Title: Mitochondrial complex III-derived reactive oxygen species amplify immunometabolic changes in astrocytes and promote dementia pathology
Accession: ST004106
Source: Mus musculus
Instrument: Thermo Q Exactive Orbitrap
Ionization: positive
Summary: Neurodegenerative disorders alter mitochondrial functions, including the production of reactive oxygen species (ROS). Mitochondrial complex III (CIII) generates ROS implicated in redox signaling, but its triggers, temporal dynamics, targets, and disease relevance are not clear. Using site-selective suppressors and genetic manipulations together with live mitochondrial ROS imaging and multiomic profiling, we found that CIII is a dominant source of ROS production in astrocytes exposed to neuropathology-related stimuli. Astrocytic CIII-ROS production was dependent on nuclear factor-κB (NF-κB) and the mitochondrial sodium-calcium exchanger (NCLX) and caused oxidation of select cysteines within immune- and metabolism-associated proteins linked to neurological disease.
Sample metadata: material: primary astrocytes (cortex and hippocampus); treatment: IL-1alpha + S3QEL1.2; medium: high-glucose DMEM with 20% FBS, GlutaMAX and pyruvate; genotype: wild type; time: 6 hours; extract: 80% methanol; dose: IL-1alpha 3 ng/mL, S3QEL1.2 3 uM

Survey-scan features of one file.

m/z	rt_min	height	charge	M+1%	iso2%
423.078	12.14	3.2e6	1	10	3
337.171	12.22	3.0e6	1	12	2
309.165	12.22	1.0e6	1	15	-
615.154	12.22	8.0e5	1	21	5
324.058	12.22	5.4e5	1	10	-
625.114	12.26	7.1e5	1	21	6
608.088	12.28	3.3e6	1	20	5
630.070	12.28	6.8e5	1	18	-
249.054	12.30	2.2e6	1	9	5
204.086	12.34	2.3e7	1	9	1
186.076	12.34	7.4e6	1	9	1
138.055	12.34	3.2e6	1	7	-
144.065	12.34	1.7e6	1	6	-
168.065	12.34	1.2e6	1	8	-
126.055	12.34	9.8e5	1	7	-
243.074	12.34	6.8e5	1	7	-
335.073	12.34	4.9e5	1	10	-
414.884	12.40	1.1e6	1	12	12
357.933	12.40	6.9e5	1	14	15
140.011	12.42	2.5e6	1	3	-
98.984	12.44	1.7e6	-	-	-
196.961	12.44	8.5e5	-	-	-
116.011	12.44	5.2e5	-	-	-
192.032	12.48	2.7e7	1	6	4
146.027	12.48	4.4e6	1	6	4
416.860	12.48	4.4e6	1	5	2
433.886	12.48	1.6e6	1	6	3
336.893	12.48	1.3e6	-	-	-
400.900	12.48	1.0e6	-	-	-
191.066	12.48	4.3e5	1	8	-
144.982	12.54	7.2e5	-	-	-
163.133	12.62	3.6e6	-	-	-
243.026	12.62	7.0e5	1	3	-
83.060	12.73	2.2e6	-	-	-
291.129	12.75	4.9e6	1	10	1
438.842	12.75	1.2e6	1	5	3
243.074	12.79	5.3e5	1	7	-
142.948	12.91	4.5e5	-	-	-
207.998	13.00	4.7e5	-	-	-
310.113	13.02	2.8e6	1	12	2
186.016	13.02	2.1e6	1	3	1
203.150	13.08	1.6e6	1	8	-
725.925	13.12	8.7e5	1	27	18
508.002	13.18	1.9e7	1	12	3
529.970	13.18	3.6e6	1	24	16
627.948	13.18	1.2e6	1	25	17
570.998	13.20	4.7e6	1	27	16
165.051	13.20	1.9e6	1	5	14
525.029	13.20	5.7e5	1	13	4
212.095	13.22	4.9e6	1	7	4
83.060	13.22	2.6e6	-	-	-
206.077	13.22	1.2e6	1	4	14
136.062	13.24	2.1e6	1	5	-
546.998	13.24	5.6e5	-	-	-
83.060	13.28	2.8e6	-	-	-
584.088	13.30	2.5e6	1	17	5
405.009	13.30	1.9e6	1	11	3
422.035	13.30	1.4e6	1	12	3
277.103	13.49	1.8e6	1	11	2
261.037	13.64	5.5e5	1	7	-
274.014	13.66	4.5e5	1	6	5
120.065	13.73	5.6e5	-	-	-
613.158	13.77	6.5e6	1	25	9
635.140	13.77	8.1e5	1	24	10
189.160	13.79	2.5e6	1	10	-
187.000	13.87	1.3e6	1	3	-
208.982	13.89	7.4e5	1	3	-
355.018	14.16	8.3e5	1	8	3
142.948	14.16	4.8e5	-	-	-
83.060	14.35	1.7e6	-	-	-
168.989	14.39	5.4e5	1	4	-
502.002	14.42	2.5e6	1	11	3
484.975	14.42	1.5e6	1	10	4
547.971	14.42	6.7e5	1	27	16
506.957	14.44	5.2e5	-	-	-
483.991	14.63	2.0e6	1	10	3
116.071	14.71	1.2e6	1	6	-
133.097	14.74	2.2e6	1	6	-
215.016	14.82	5.3e5	1	7	-
161.128	15.08	9.4e6	1	8	-
144.102	15.08	1.3e6	1	8	-
142.948	15.08	5.5e5	-	-	-
246.181	15.19	2.1e6	1	11	1
523.997	15.39	1.4e6	1	12	3
163.133	15.63	3.7e6	-	-	-
169.094	15.65	1.0e6	-	-	-
129.102	15.65	6.0e5	-	-	-
148.116	15.67	4.0e6	-	-	-
152.047	15.71	8.2e5	-	-	-
147.108	15.71	4.5e5	-	-	-
598.067	15.73	6.0e5	1	20	7
147.107	15.73	5.1e5	-	-	-
131.089	15.75	1.1e6	1	3	-
147.113	15.77	8.0e7	1	7	-
130.086	15.77	1.7e7	1	6	-
129.102	15.77	9.5e5	1	7	-
84.081	15.77	8.4e5	1	7	-
148.110	15.77	6.2e5	1	7	-
358.200	15.79	5.7e5	1	16	-
169.094	15.82	1.4e6	-	-	-
